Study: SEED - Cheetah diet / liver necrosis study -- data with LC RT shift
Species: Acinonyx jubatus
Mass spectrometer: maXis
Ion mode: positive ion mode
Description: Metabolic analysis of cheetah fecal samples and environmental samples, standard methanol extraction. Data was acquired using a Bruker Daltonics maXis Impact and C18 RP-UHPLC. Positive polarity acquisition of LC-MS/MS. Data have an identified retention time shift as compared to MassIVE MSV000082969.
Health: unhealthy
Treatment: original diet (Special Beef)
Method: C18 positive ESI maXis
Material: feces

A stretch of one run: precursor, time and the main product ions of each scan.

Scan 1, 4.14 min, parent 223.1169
# mz	RA
202.1226	100
174.0911	99
188.1071	33
126.0242	27
203.1267	16
175.0944	15
173.0827	13
170.0749	13
127.0308	12
159.0678	11
185.0991	9
220.0783	8
205.0554	7
187.0983	7
145.0876	7
159.1045	6
125.0162	6
102.0554	5
146.0957	4
94.0662	4
160.0732	4
189.1129	4
158.0954	4
217.1441	3
172.0742	3
186.0910	3
206.0613	3
155.0519	3
148.0750	3
95.0599	3
99.0143	3
215.1301	3
157.0885	3
221.0822	2
146.0567	2
160.1077	2

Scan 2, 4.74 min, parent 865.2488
# mz	RA
660.2054	100
661.2112	45
291.1698	13
662.2060	8
303.1705	7
373.2732	6
785.2935	6
662.2524	5
783.2733	5
330.0981	5
180.1029	4
304.1786	4
453.2454	3
187.1067	3
374.2829	3
728.1819	3

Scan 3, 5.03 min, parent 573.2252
# mz	RA
448.1391	100
449.1430	58
450.1520	41
166.0853	30
283.0579	22
451.1608	10
164.9189	7
395.2322	7
573.2243	5
413.2302	4
180.1019	4
167.0879	4
493.1926	3
292.1715	3
181.0994	3
452.1635	3
448.2484	3
414.2471	3
411.1876	2
529.2194	2
329.0925	2
512.2112	2
323.1230	2

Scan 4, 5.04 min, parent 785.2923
# mz	RA
660.2061	100
661.2097	51
330.0974	10
662.2120	8
463.0985	6
166.0854	6
660.1277	4
663.2188	4
303.1768	4
328.0853	4

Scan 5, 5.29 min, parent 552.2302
# mz	RA
511.2028	100
493.1931	94
413.2368	92
395.2259	88
529.2142	87
431.2471	33
512.2076	30
530.2172	29
414.2394	28
396.2304	25
494.1961	22
547.2227	15
513.2040	13
357.2764	10
495.1916	10
449.2601	9
531.2119	9
301.1512	5
432.2520	5
215.1795	4
411.2179	3
147.1163	3
549.1461	3
331.0468	3
397.2301	3
450.2571	3
358.2869	3
397.2700	3
107.0847	3
415.2415	3
135.1151	3
105.0703	3
323.1572	2
319.1601	2
548.2272	2
417.1227	2

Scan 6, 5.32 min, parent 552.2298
# mz	RA
511.2024	100
413.2368	98
493.1934	90
395.2264	84
529.2122	84
494.1964	34
512.2052	33
431.2465	30
396.2274	29
414.2398	29
530.2166	25
547.2238	17
513.2076	11
495.1968	10
357.2809	10
531.2133	9
449.2569	8
432.2542	7
107.0844	6
175.1479	6
548.2251	6
147.1157	5
429.1318	4
399.2180	4
397.2525	4
161.1338	4
163.1453	4
514.2063	4
285.1127	3
549.1510	3
203.1767	3
319.1599	3
450.2724	3
399.1201	3
433.2601	3
254.9830	3

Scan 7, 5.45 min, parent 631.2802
# mz	RA
347.1291	100
631.2795	96
329.1176	72
365.1381	56
508.2104	42
348.1311	22
330.1190	22
506.2009	17
180.1019	15
509.2117	14
629.4090	13
377.1384	13
359.1306	11
366.1413	11
383.1292	11
452.1905	10
341.1165	10
401.1408	7
453.1911	6
507.1965	6
303.1716	5
400.1298	5
399.1215	4
464.2267	4
181.1031	4
510.1920	4
254.0659	4
524.1993	3
236.0605	3
402.1331	3
480.2126	3
613.2748	3
360.1237	3
490.2003	3
222.0442	3
367.1459	2

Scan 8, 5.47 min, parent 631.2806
# mz	RA
347.1268	100
631.2777	74
365.1382	52
329.1182	44
629.4010	44
508.2143	27
506.1984	14
348.1315	14
330.1234	13
453.1855	10
400.1265	8
366.1443	8
383.1245	7
359.1302	7
180.1043	6
509.2202	5
452.1956	5
341.1252	5
377.1374	5
261.1894	5
381.1177	4

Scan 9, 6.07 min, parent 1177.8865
# mz	RA
357.2794	100
358.2824	38
375.2894	25
785.5924	19
786.5961	10
339.2685	9
376.2928	7
359.2856	5
767.5823	4
393.3001	3
787.6000	3
340.2719	2
768.5854	2

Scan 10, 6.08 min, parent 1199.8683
# mz	RA
415.2822	100
416.2858	26
807.5737	16
433.2926	10
808.5778	9
413.2662	6
417.2888	4
809.5809	3
434.2960	2

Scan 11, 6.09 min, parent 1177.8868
# mz	RA
357.2792	100
358.2827	26
375.2896	15
785.5909	9
339.2688	7
786.5967	5
376.2932	4
359.2859	4
373.2747	2
767.5815	2

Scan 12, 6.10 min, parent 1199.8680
# mz	RA
415.2831	100
413.2673	58
416.2858	22
414.2703	17
807.5737	11
433.2920	10
808.5737	5
417.2897	4
434.2994	3

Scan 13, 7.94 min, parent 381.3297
# mz	RA
381.3291	100
129.0471	28
111.0368	24
145.0410	19
363.3200	12
364.3260	7
165.0829	6
365.2957	6
121.0987	5
95.0056	5
127.0302	4
347.2866	3

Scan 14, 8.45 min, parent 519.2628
# mz	RA
519.2614	100
205.0831	5
517.3808	5
184.8911	5

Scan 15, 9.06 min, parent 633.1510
# mz	RA
633.1490	100
357.0679	10
223.0616	4
355.0704	4
301.0593	4
225.0592	4
356.0691	3
358.0686	3
299.0617	2
282.0517	2
285.0092	2
287.0072	2
288.0127	2
361.0245	2
286.0136	2
373.1096	2
209.0289	2
224.0651	2
362.0341	2
149.0484	2
267.9957	1

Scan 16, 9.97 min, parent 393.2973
# mz	RA
393.2991	100
134.0960	85
322.2566	58
123.0795	58
391.1593	47
391.2032	41
335.1527	35
333.1756	34
223.0868	34
379.3180	34
281.1759	33
237.1072	33

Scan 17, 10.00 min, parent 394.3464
# mz	RA
394.3488	100
134.0956	13
80.9481	8
379.3078	7
323.2525	6
253.1074	6
181.0801	5

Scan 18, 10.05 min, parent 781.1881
# mz	RA
781.1878	100
357.0718	8
355.0709	7
356.0740	5
285.0026	5
281.0491	4
223.0624	3
209.0804	3
139.0721	3
268.9962	3
358.0637	3
360.0289	3
416.0418	3
371.1028	3
341.0127	2
224.0679	2
299.0667	2
361.0349	2
323.1825	2
242.8445	2
267.1192	2
283.0485	2
179.0679	2
300.0631	2
430.0884	2
349.2252	2
167.0531	2
253.1395	2

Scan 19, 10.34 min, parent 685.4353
# mz	RA
685.4369	100
683.4443	17
181.0845	10
355.0695	8
123.0423	8
195.0944	8
295.1466	8
323.1445	7
209.0833	7
153.0531	6
683.3328	6
218.9991	5
253.1083	5
249.1124	5
339.1479	5

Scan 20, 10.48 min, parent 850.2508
# mz	RA
355.0698	100
299.0624	36
356.0710	34
371.1010	30
223.0634	25
285.0105	22
341.0184	22
429.0886	21
359.0277	21
357.0694	16
281.0510	12
267.0000	12
372.1038	12
430.0943	11
360.0269	11
149.0440	9
445.1240	8
73.0471	8
300.0654	8
342.0212	7
373.0980	7
297.0839	6
431.0866	6
225.0435	6
446.1293	6
361.0234	6
147.0668	5
286.0091	5
167.0548	5
282.0537	5
447.1183	5
415.0342	4
358.0699	4
224.0660	3
283.0477	3
207.0300	3

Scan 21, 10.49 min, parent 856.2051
# mz	RA
856.2075	100
355.0698	30
357.0717	27
356.0719	22
358.0669	16
361.0269	11
223.0651	11
299.0592	11
225.0633	9
372.1118	9
432.0888	8
300.0624	8
362.0282	8
267.0039	7
431.0816	7
285.0173	7
360.0302	7
447.1358	6
313.1331	6
282.0468	6
359.0267	6
373.1004	6
301.0714	6
197.0766	5
343.0148	5
267.1232	4
374.1013	4
335.1458	4

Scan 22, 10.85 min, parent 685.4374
# mz	RA
685.4369	100
683.4394	15
237.1092	12
683.6229	10
211.0939	9
123.0405	9
223.0940	8
267.1166	8
307.1564	7
197.0811	7
253.1411	7
311.1442	7
683.3288	7
193.0838	6
397.1949	6
137.0555	5
177.0904	5
195.0983	5
381.2016	5
570.3921	5
179.0735	5

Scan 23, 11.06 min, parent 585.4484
# mz	RA
585.4484	100
582.3707	23
123.0422	22
237.1102	18
583.3634	12
297.1333	10
223.0950	8
90.9760	7
209.0727	7
179.0691	7
583.3014	7
197.0788	6
267.1217	6
181.0845	6
251.0863	5
369.1774	5
177.0872	5
137.0601	5
191.0280	5
519.2675	5
195.0995	5
265.1425	5

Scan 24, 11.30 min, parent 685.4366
# mz	RA
685.4364	100

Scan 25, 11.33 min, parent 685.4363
# mz	RA
685.4363	100

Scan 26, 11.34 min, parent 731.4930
# mz	RA
687.4431	100
686.4407	28
688.4448	18
69.0454	3
226.9485	2
689.4533	2

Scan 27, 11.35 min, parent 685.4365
# mz	RA
685.4366	100

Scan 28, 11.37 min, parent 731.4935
# mz	RA
687.4426	100
688.4468	24
686.4409	23
226.9504	9
158.9596	5
69.0441	5
728.4910	4
123.0392	4
216.9204	4
687.3572	3
271.1158	3
207.0961	3
295.1142	3
335.1866	3
729.3911	3

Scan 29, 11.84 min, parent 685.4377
# mz	RA
685.4371	100
216.9227	4
683.6238	4
158.9622	4
90.9729	2
226.9554	2
683.3531	2
683.4204	2
271.1145	2
191.0775	2
337.1598	2
163.0733	2
311.1405	2
179.0644	2
480.0435	2
682.5559	2
201.0463	2
235.1440	2
295.1506	2

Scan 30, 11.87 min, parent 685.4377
# mz	RA
685.4380	100
226.9501	6
158.9646	5
216.9220	5
123.0415	4
683.4366	3
311.1464	3
251.1227	2
147.0084	2
124.0432	2
195.1024	2
181.0856	2
233.0422	2
683.5806	2
193.0890	2

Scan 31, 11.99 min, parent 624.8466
# mz	RA
622.0284	100
226.9520	20
623.0306	16
216.9221	14
158.9639	12
540.0118	10
477.9867	6
558.0186	5
218.9189	4
90.9775	3
123.0417	3
621.4297	3
279.1234	3
231.0578	3
475.9938	2
622.5396	2
393.9743	2
622.2582	2

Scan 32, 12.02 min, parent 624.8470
# mz	RA
622.0278	100
623.0317	21
216.9229	17
226.9517	17
540.0043	12
158.9629	6
90.9767	6
477.9964	4
558.0139	4
132.9869	4
218.9183	3
621.4122	3
475.9969	3
294.9370	2
455.9823	2
223.0939	2
293.1698	2

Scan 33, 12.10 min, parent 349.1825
# mz	RA
349.1845	100
268.0621	20
347.1635	18
90.9764	12
293.1343	8
270.0609	8
229.0157	7
158.9643	6
347.2513	5

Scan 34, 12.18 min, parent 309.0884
# mz	RA
268.0617	100
229.0186	43
228.0185	42
270.0609	32
230.0179	23
227.0355	21
210.0070	21
238.0168	18
251.0338	17
186.9928	16
231.0121	15
196.9879	15
121.9650	12
269.0648	10
211.0050	10
212.0061	10
268.3020	9
204.0196	9
239.0112	9
131.9607	8
241.0073	8
123.9637	8
218.8718	8
90.9764	8
146.9797	8
188.9933	8
245.0418	7
213.0012	7
145.9670	7
214.0126	7
172.9840	6
147.0793	6
144.9822	6
206.0161	6
220.8851	6
198.9868	5
